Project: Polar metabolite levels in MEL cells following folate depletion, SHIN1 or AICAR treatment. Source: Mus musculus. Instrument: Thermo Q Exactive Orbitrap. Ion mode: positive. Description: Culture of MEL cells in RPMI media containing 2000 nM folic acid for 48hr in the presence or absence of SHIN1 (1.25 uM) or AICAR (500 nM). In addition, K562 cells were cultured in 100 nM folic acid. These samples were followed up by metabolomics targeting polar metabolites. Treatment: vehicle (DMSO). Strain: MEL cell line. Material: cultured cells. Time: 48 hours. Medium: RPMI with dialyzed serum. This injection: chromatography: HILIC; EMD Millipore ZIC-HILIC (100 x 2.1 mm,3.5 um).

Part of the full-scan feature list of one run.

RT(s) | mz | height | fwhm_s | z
326 | 98.071 | 4.4e6 | 6 | -
327 | 111.056 | 2.5e8 | 13 | 1
327 | 155.082 | 7.7e6 | 17 | 1
327 | 86.097 | 7.3e6 | 9 | -
327 | 83.061 | 5.1e6 | 23 | 1
329 | 129.066 | 1.7e8 | 14 | -
329 | 144.982 | 2.6e7 | 6 | -
329 | 146.981 | 1.2e7 | 6 | -
333 | 103.087 | 5.2e6 | 4 | -
334 | 98.071 | 1.9e7 | 4 | -
334 | 81.045 | 3.1e6 | 4 | -
336 | 308.098 | 6.0e6 | 19 | 1
336 | 206.054 | 2.8e6 | 14 | 1
337 | 159.077 | 1.0e7 | 14 | 1
337 | 92.110 | 4.7e6 | 20 | -
337 | 184.072 | 3.2e6 | 13 | 1
340 | 124.087 | 2.8e7 | 7 | 1
342 | 162.076 | 2.0e7 | 7 | -
342 | 103.087 | 3.6e6 | 6 | -
343 | 192.087 | 4.7e6 | 19 | 1
349 | 126.103 | 4.0e6 | 7 | -
349 | 101.071 | 3.6e6 | 7 | -
350 | 98.071 | 2.6e7 | 9 | -
350 | 85.076 | 9.7e6 | 7 | -
353 | 86.097 | 1.2e7 | 26 | -
356 | 162.076 | 4.5e7 | 20 | 1
356 | 173.056 | 9.8e6 | 33 | 1
356 | 130.050 | 5.4e6 | 26 | 1
356 | 304.150 | 4.6e6 | 12 | 1
359 | 132.102 | 7.0e7 | 17 | 1
359 | 92.110 | 7.8e6 | 13 | -
360 | 139.119 | 4.8e7 | 19 | -
360 | 231.098 | 1.1e7 | 24 | 1
362 | 98.071 | 2.0e7 | 6 | -
362 | 124.087 | 1.9e7 | 6 | -
362 | 85.076 | 5.0e6 | 6 | -
366 | 118.086 | 5.7e6 | 33 | -
368 | 86.097 | 1.4e7 | 6 | -
369 | 307.114 | 3.8e6 | 26 | 1
370 | 98.071 | 1.3e7 | 6 | -
370 | 124.087 | 1.2e7 | 6 | -
373 | 102.055 | 2.0e7 | 10 | -
373 | 277.103 | 3.0e6 | 21 | -
376 | 292.114 | 4.5e6 | 11 | -
376 | 171.077 | 3.1e6 | 94 | -
378 | 131.082 | 3.8e6 | 56 | -
381 | 120.066 | 3.6e7 | 37 | 1
382 | 118.086 | 3.3e6 | 6 | -
383 | 203.103 | 4.1e8 | 16 | 1
383 | 142.098 | 1.1e7 | 20 | 1
383 | 125.071 | 1.1e7 | 22 | 1
383 | 156.072 | 1.0e7 | 22 | -
383 | 150.059 | 4.1e6 | 20 | 1
385 | 185.092 | 1.2e7 | 27 | 1
385 | 138.049 | 3.0e6 | 23 | -
386 | 124.087 | 8.6e6 | 4 | -
389 | 102.055 | 3.4e7 | 17 | -
393 | 222.097 | 6.9e6 | 23 | 1
393 | 204.087 | 6.7e6 | 22 | 1
393 | 244.079 | 3.7e6 | 25 | 1
393 | 341.156 | 3.4e6 | 16 | 1
393 | 143.082 | 3.4e6 | 23 | 1
393 | 186.076 | 2.9e6 | 22 | 1
398 | 98.071 | 1.9e7 | 6 | -
398 | 124.087 | 1.3e7 | 4 | -
399 | 159.077 | 4.5e7 | 16 | 1
399 | 141.066 | 3.1e7 | 16 | 1
405 | 212.095 | 1.8e7 | 101 | -
421 | 173.056 | 8.2e6 | 14 | 1
421 | 195.038 | 5.8e6 | 17 | 1
421 | 307.114 | 4.9e6 | 22 | 1
423 | 202.119 | 1.8e7 | 27 | 1
426 | 221.113 | 2.8e6 | 30 | 1
433 | 170.129 | 6.1e6 | 9 | 1
433 | 118.086 | 4.0e6 | 41 | -
433 | 146.165 | 3.4e6 | 26 | -
435 | 201.040 | 3.2e6 | 16 | 1
437 | 124.100 | 1.3e7 | 18 | -
437 | 205.119 | 3.1e6 | 14 | 1
440 | 189.040 | 2.7e7 | 11 | 1
440 | 271.093 | 1.4e7 | 9 | 1
440 | 130.050 | 5.3e6 | 11 | -
440 | 116.066 | 4.0e6 | 14 | -
440 | 231.098 | 3.8e6 | 9 | 1
440 | 228.098 | 2.9e6 | 9 | -
440 | 201.087 | 2.9e6 | 9 | -
442 | 195.062 | 9.2e6 | 11 | 1
442 | 157.061 | 7.5e6 | 9 | 1
442 | 160.024 | 6.2e6 | 11 | 1
442 | 129.018 | 5.9e6 | 14 | -
442 | 178.035 | 4.0e6 | 14 | 1
444 | 116.075 | 4.9e6 | 16 | -
444 | 116.074 | 3.7e6 | 16 | -
444 | 121.081 | 2.9e6 | 16 | -
446 | 116.071 | 7.1e8 | 18 | 1
446 | 122.085 | 8.2e7 | 16 | -
446 | 117.074 | 4.2e7 | 18 | 1
446 | 70.065 | 1.3e7 | 21 | 1
449 | 177.051 | 7.7e6 | 11 | 1
449 | 292.114 | 7.5e6 | 9 | 1
449 | 116.067 | 3.3e6 | 14 | -
449 | 145.025 | 3.0e6 | 14 | -
453 | 165.055 | 3.0e6 | 7 | -
455 | 247.093 | 5.1e7 | 16 | 1
455 | 261.108 | 1.5e7 | 13 | 1
455 | 263.076 | 5.3e6 | 18 | -
455 | 176.056 | 3.1e6 | 14 | 1
458 | 192.109 | 4.2e7 | 14 | -
458 | 182.081 | 2.9e7 | 14 | 1
458 | 174.085 | 6.7e6 | 16 | -
458 | 136.076 | 5.0e6 | 14 | 1
460 | 145.100 | 6.3e6 | 11 | -
465 | 189.087 | 3.1e7 | 16 | 1
465 | 171.077 | 3.8e6 | 18 | 1
467 | 354.103 | 2.4e7 | 22 | 1
467 | 206.103 | 2.1e7 | 14 | 1
467 | 225.072 | 1.2e7 | 16 | 1
467 | 217.082 | 1.0e7 | 14 | 1
467 | 190.035 | 8.2e6 | 18 | 1
467 | 230.027 | 8.1e6 | 16 | 1
467 | 208.045 | 6.0e6 | 16 | 1
471 | 257.077 | 8.5e6 | 11 | 1
471 | 376.085 | 3.9e6 | 38 | 1
474 | 162.113 | 1.5e7 | 14 | 1
474 | 118.086 | 5.3e6 | 111 | -
476 | 89.035 | 9.1e7 | 14 | 1
476 | 177.062 | 1.6e7 | 14 | 1
483 | 274.103 | 1.0e7 | 11 | 1
483 | 264.108 | 4.2e6 | 10 | 1
483 | 266.069 | 3.7e6 | 9 | 1
483 | 207.061 | 3.4e6 | 18 | 1
485 | 155.045 | 3.6e6 | 27 | 1
487 | 810.134 | 3.6e6 | 14 | 1
490 | 261.108 | 5.7e7 | 11 | 1
490 | 249.108 | 5.7e6 | 16 | 1
492 | 173.092 | 6.3e6 | 16 | 1
494 | 172.067 | 2.0e8 | 14 | -
494 | 166.054 | 6.6e7 | 16 | 1
494 | 198.089 | 1.6e7 | 11 | 1
494 | 154.044 | 1.4e7 | 14 | -
494 | 171.064 | 9.0e6 | 16 | -
494 | 174.063 | 8.9e6 | 14 | -
494 | 149.027 | 5.3e6 | 16 | 1
498 | 306.130 | 4.0e6 | 13 | 1
499 | 185.056 | 1.6e7 | 11 | 1
499 | 173.056 | 8.6e6 | 23 | 1
499 | 137.035 | 3.6e6 | 9 | 1
501 | 203.067 | 7.2e7 | 11 | 1
501 | 279.119 | 6.6e6 | 10 | 1
501 | 167.045 | 4.9e6 | 11 | -
501 | 104.107 | 3.6e6 | 20 | 1
503 | 171.113 | 3.9e6 | 80 | 1
503 | 204.087 | 3.7e6 | 11 | 1
504 | 344.091 | 6.3e6 | 10 | 1
506 | 247.058 | 4.5e7 | 11 | 1
506 | 178.071 | 4.2e7 | 11 | 1
506 | 269.040 | 4.9e6 | 9 | 1
508 | 159.027 | 2.3e7 | 14 | 1
508 | 254.069 | 2.2e7 | 11 | 1
508 | 314.054 | 9.6e6 | 10 | 1
508 | 297.098 | 4.9e6 | 16 | -
508 | 154.071 | 4.0e6 | 14 | -
508 | 254.051 | 3.7e6 | 8 | 1
508 | 305.098 | 3.2e6 | 12 | 1
508 | 148.061 | 3.2e6 | 32 | -
509 | 298.094 | 2.0e7 | 16 | 1
510 | 333.093 | 4.9e6 | 12 | 1
512 | 331.077 | 5.2e6 | 11 | 1
512 | 166.071 | 5.1e6 | 48 | -
512 | 303.050 | 5.0e6 | 17 | 1
512 | 247.140 | 4.9e6 | 16 | 1
512 | 235.093 | 3.9e6 | 16 | 1
516 | 320.098 | 3.4e6 | 20 | 1
517 | 219.098 | 6.9e7 | 14 | 1
517 | 147.040 | 7.9e6 | 9 | -
517 | 174.040 | 5.1e6 | 11 | -
517 | 233.077 | 4.8e6 | 14 | -
517 | 308.079 | 4.2e6 | 7 | 1
517 | 291.052 | 4.0e6 | 8 | 1
517 | 192.051 | 4.0e6 | 14 | 1
517 | 201.087 | 3.8e6 | 11 | -
517 | 334.077 | 3.0e6 | 10 | 1
517 | 202.035 | 2.8e6 | 9 | -
519 | 212.095 | 7.9e7 | 16 | 1
519 | 165.088 | 1.3e7 | 20 | 1
519 | 147.029 | 1.3e7 | 11 | -
519 | 234.061 | 6.3e6 | 11 | 1
519 | 221.113 | 5.6e6 | 16 | 1
519 | 713.067 | 5.5e6 | 11 | -
519 | 190.035 | 5.0e6 | 9 | -
519 | 711.070 | 4.5e6 | 11 | -
519 | 715.064 | 4.2e6 | 11 | -
519 | 208.045 | 3.7e6 | 9 | -
519 | 104.071 | 3.6e6 | 68 | -
519 | 230.027 | 3.2e6 | 9 | -
519 | 129.018 | 3.0e6 | 11 | -
522 | 120.066 | 3.1e7 | 14 | 1
522 | 102.055 | 5.0e6 | 16 | -
522 | 159.040 | 4.1e6 | 11 | -
522 | 136.062 | 4.0e6 | 9 | -
522 | 239.139 | 3.6e6 | 48 | 1
522 | 275.088 | 3.1e6 | 9 | 1
523 | 276.192 | 5.2e6 | 9 | 1
524 | 125.076 | 1.5e7 | 14 | -
526 | 156.077 | 1.7e7 | 16 | 1
528 | 225.048 | 4.0e6 | 14 | 1
531 | 203.067 | 3.7e7 | 18 | 1
531 | 133.069 | 8.1e6 | 11 | -
531 | 86.060 | 6.4e6 | 14 | -
531 | 104.107 | 4.6e6 | 9 | -
531 | 185.056 | 4.0e6 | 20 | -
531 | 336.088 | 3.6e6 | 23 | -
533 | 132.077 | 3.5e6 | 7 | -
533 | 125.000 | 3.4e6 | 9 | -
533 | 114.055 | 3.2e6 | 11 | -
535 | 258.110 | 1.5e9 | 16 | 1
535 | 441.163 | 4.3e7 | 14 | 1
535 | 284.106 | 8.9e6 | 11 | 1
535 | 262.103 | 5.8e6 | 9 | -
535 | 259.108 | 4.9e6 | 16 | -
535 | 184.074 | 3.8e6 | 16 | 1
537 | 132.066 | 2.1e8 | 16 | -
537 | 515.213 | 2.9e7 | 9 | 1
537 | 280.092 | 1.5e7 | 18 | 1
537 | 362.084 | 1.1e7 | 15 | 1
537 | 104.107 | 8.3e6 | 11 | 1
537 | 258.129 | 3.3e6 | 12 | -
540 | 90.055 | 6.1e7 | 14 | 1
544 | 129.066 | 2.2e7 | 14 | 1
544 | 217.130 | 6.9e6 | 14 | 1
546 | 154.057 | 6.2e6 | 14 | -
546 | 177.051 | 5.1e6 | 11 | -
549 | 187.035 | 4.8e6 | 11 | 1
553 | 147.077 | 2.7e8 | 9 | 1
553 | 170.058 | 1.2e7 | 14 | 1
553 | 348.070 | 6.4e6 | 9 | 1
553 | 123.055 | 3.6e6 | 7 | -
556 | 169.058 | 3.4e6 | 14 | -
558 | 130.050 | 2.1e8 | 16 | 1
558 | 123.055 | 1.0e7 | 7 | 1
558 | 84.044 | 9.3e6 | 16 | 1
560 | 664.117 | 4.7e7 | 14 | 1
560 | 332.562 | 2.9e7 | 11 | 2
562 | 243.098 | 1.2e7 | 23 | 1
562 | 249.108 | 7.0e6 | 23 | 1
565 | 133.061 | 9.2e7 | 14 | 1
565 | 116.034 | 7.7e6 | 11 | 1
565 | 87.055 | 6.7e6 | 14 | 1
567 | 155.043 | 9.3e6 | 11 | 1
567 | 233.077 | 5.0e6 | 18 | 1
569 | 90.055 | 1.2e7 | 11 | 1
571 | 136.061 | 5.8e6 | 11 | 1
571 | 132.066 | 5.6e6 | 14 | 1
571 | 277.103 | 5.1e6 | 11 | 1
571 | 190.071 | 4.1e6 | 11 | 1
571 | 166.071 | 2.8e6 | 18 | -
574 | 104.071 | 5.7e6 | 14 | 1
576 | 106.050 | 6.4e6 | 9 | -
576 | 118.086 | 3.8e6 | 43 | -
579 | 308.091 | 8.2e7 | 12 | 1
581 | 76.039 | 4.5e6 | 14 | -
581 | 175.072 | 4.4e6 | 14 | 1
582 | 298.097 | 3.5e6 | 11 | 1
583 | 399.145 | 8.4e7 | 9 | 1
583 | 216.063 | 9.5e6 | 11 | 1
583 | 330.073 | 9.0e6 | 10 | 1
583 | 252.108 | 2.8e6 | 11 | 1
585 | 146.165 | 3.2e6 | 43 | -
587 | 148.054 | 4.0e6 | 11 | -
590 | 148.061 | 5.7e8 | 14 | 1
590 | 130.050 | 1.2e8 | 16 | 1
590 | 84.045 | 2.1e7 | 14 | 1
590 | 102.055 | 1.7e7 | 14 | 1
590 | 154.074 | 6.5e6 | 14 | -
592 | 184.074 | 1.2e9 | 18 | 1
592 | 206.055 | 9.8e6 | 20 | 1
592 | 125.000 | 4.2e6 | 18 | -
592 | 185.071 | 3.7e6 | 16 | -
593 | 427.106 | 4.2e6 | 11 | 1
594 | 367.139 | 9.8e7 | 10 | 1
594 | 184.081 | 5.8e6 | 11 | -
594 | 134.045 | 2.8e6 | 7 | -
599 | 262.051 | 2.9e7 | 31 | 1
601 | 134.045 | 1.3e7 | 9 | 1
606 | 120.066 | 5.1e6 | 23 | 1
608 | 428.037 | 1.3e7 | 13 | 1
610 | 339.070 | 1.5e7 | 10 | 1
610 | 250.092 | 9.2e6 | 9 | 1
613 | 166.071 | 1.7e8 | 23 | 1
615 | 245.113 | 1.0e7 | 14 | 1
615 | 522.134 | 3.4e6 | 14 | 1
617 | 608.090 | 2.4e7 | 14 | 1
617 | 204.087 | 1.1e7 | 14 | 1
617 | 138.055 | 4.3e6 | 14 | 1
617 | 261.570 | 4.1e6 | 11 | 2
617 | 118.086 | 3.5e6 | 11 | -
621 | 260.053 | 3.3e6 | 10 | 1
624 | 293.098 | 5.9e6 | 13 | 1
624 | 177.051 | 3.0e6 | 14 | 1
626 | 231.098 | 1.1e7 | 16 | 1
629 | 249.046 | 2.9e6 | 14 | 1
640 | 130.050 | 3.0e6 | 50 | -
641 | 314.108 | 4.4e6 | 11 | 1
646 | 335.074 | 4.3e6 | 10 | 1
652 | 322.070 | 8.0e6 | 10 | 1
652 | 339.097 | 5.0e6 | 9 | 1
652 | 118.086 | 3.6e6 | 39 | -
654 | 273.037 | 3.2e6 | 16 | 1
656 | 136.062 | 5.3e6 | 7 | -
656 | 246.061 | 4.5e6 | 14 | 1
657 | 261.072 | 3.5e6 | 10 | 1
658 | 529.971 | 6.2e6 | 11 | 1
658 | 570.999 | 3.0e6 | 14 | 1
662 | 508.003 | 1.1e8 | 12 | 1
663 | 136.062 | 2.3e7 | 18 | 1
663 | 737.995 | 5.5e6 | 14 | 1
664 | 287.064 | 7.1e6 | 11 | -
667 | 226.056 | 8.6e7 | 23 | 1
667 | 314.108 | 5.4e6 | 16 | 1
667 | 393.078 | 3.2e6 | 15 | 1
670 | 584.089 | 4.4e6 | 14 | 1
671 | 405.010 | 5.7e6 | 14 | 1
671 | 422.036 | 3.3e6 | 13 | 1
674 | 291.130 | 8.5e6 | 10 | 1
674 | 366.097 | 4.8e6 | 11 | 1
677 | 148.061 | 2.1e7 | 9 | 1
677 | 130.050 | 4.4e6 | 16 | -
677 | 177.051 | 4.3e6 | 14 | -
677 | 203.151 | 4.1e6 | 16 | 1
679 | 231.011 | 2.0e7 | 41 | -
679 | 118.086 | 3.0e6 | 27 | -
686 | 375.115 | 5.2e7 | 11 | 1
686 | 427.096 | 1.6e7 | 11 | 1
693 | 242.642 | 5.0e6 | 16 | 2
693 | 171.113 | 2.9e6 | 212 | -
704 | 340.081 | 1.8e7 | 10 | 1
716 | 613.159 | 7.1e7 | 11 | 1
716 | 619.167 | 6.8e6 | 11 | 1
718 | 307.083 | 1.0e8 | 13 | 2
718 | 310.087 | 1.1e7 | 11 | 2
718 | 308.082 | 8.4e6 | 11 | 2
718 | 464.097 | 5.0e6 | 22 | 1
724 | 484.976 | 2.1e7 | 13 | 1
724 | 502.003 | 2.0e7 | 13 | 1
727 | 212.095 | 3.2e7 | 137 | 1
727 | 189.160 | 5.5e6 | 16 | 1
729 | 338.065 | 3.2e6 | 12 | 1
734 | 210.061 | 4.3e6 | 16 | 1
735 | 322.993 | 5.7e6 | 13 | 1
735 | 341.003 | 4.1e6 | 14 | 1
736 | 215.016 | 1.2e7 | 14 | 1
743 | 483.992 | 1.6e7 | 13 | 1
748 | 356.076 | 5.6e6 | 10 | 1
776 | 306.075 | 2.1e7 | 13 | 1
783 | 523.998 | 1.1e7 | 12 | 1
786 | 250.038 | 3.6e6 | 11 | 1
786 | 467.108 | 4.1e6 | 11 | 1
797 | 455.081 | 2.8e6 | 10 | 1
806 | 155.127 | 1.3e7 | 18 | -
806 | 246.181 | 6.0e6 | 19 | 1
806 | 137.104 | 5.2e6 | 18 | -
827 | 175.119 | 2.1e8 | 10 | -
836 | 175.119 | 2.5e8 | 18 | 1
836 | 185.127 | 3.4e7 | 25 | -
836 | 118.086 | 3.7e6 | 334 | -
836 | 176.116 | 3.3e6 | 28 | 1
837 | 130.098 | 7.9e6 | 21 | -
837 | 127.098 | 5.3e6 | 6 | 1
842 | 127.098 | 3.7e6 | 9 | -
886 | 158.165 | 5.2e6 | 66 | -
1051 | 135.077 | 3.9e6 | 27 | -
1069 | 296.918 | 1.1e7 | 26 | -
1069 | 129.957 | 3.5e6 | 28 | -
1070 | 486.839 | 1.1e7 | 21 | 1
1071 | 234.918 | 1.1e8 | 26 | -
1071 | 340.882 | 4.8e7 | 23 | 1
1071 | 380.875 | 3.0e7 | 21 | 1
1071 | 446.846 | 2.3e7 | 21 | -
1071 | 424.864 | 1.5e7 | 21 | 1
1071 | 552.811 | 1.2e7 | 20 | -
1071 | 570.847 | 7.3e6 | 21 | 1
1071 | 636.793 | 4.8e6 | 20 | -
1071 | 548.866 | 4.8e6 | 20 | 1
1071 | 676.811 | 4.4e6 | 20 | 1
1071 | 698.793 | 3.7e6 | 20 | -
1071 | 738.812 | 3.0e6 | 18 | 1
1072 | 658.775 | 4.4e6 | 20 | -
1074 | 128.954 | 3.2e8 | 31 | -
1074 | 168.946 | 4.3e7 | 28 | -
1074 | 318.900 | 2.2e7 | 24 | 1
1074 | 402.882 | 1.5e7 | 23 | 1
1074 | 486.865 | 8.2e6 | 21 | -
1074 | 208.939 | 8.2e6 | 27 | -
1074 | 252.928 | 7.2e6 | 24 | -
1074 | 508.847 | 7.1e6 | 19 | 1
1074 | 654.830 | 5.8e6 | 18 | -
1074 | 592.829 | 5.4e6 | 21 | 1
1074 | 380.900 | 5.2e6 | 23 | 1
1074 | 314.903 | 4.7e6 | 24 | 1
1074 | 632.848 | 4.7e6 | 20 | 1
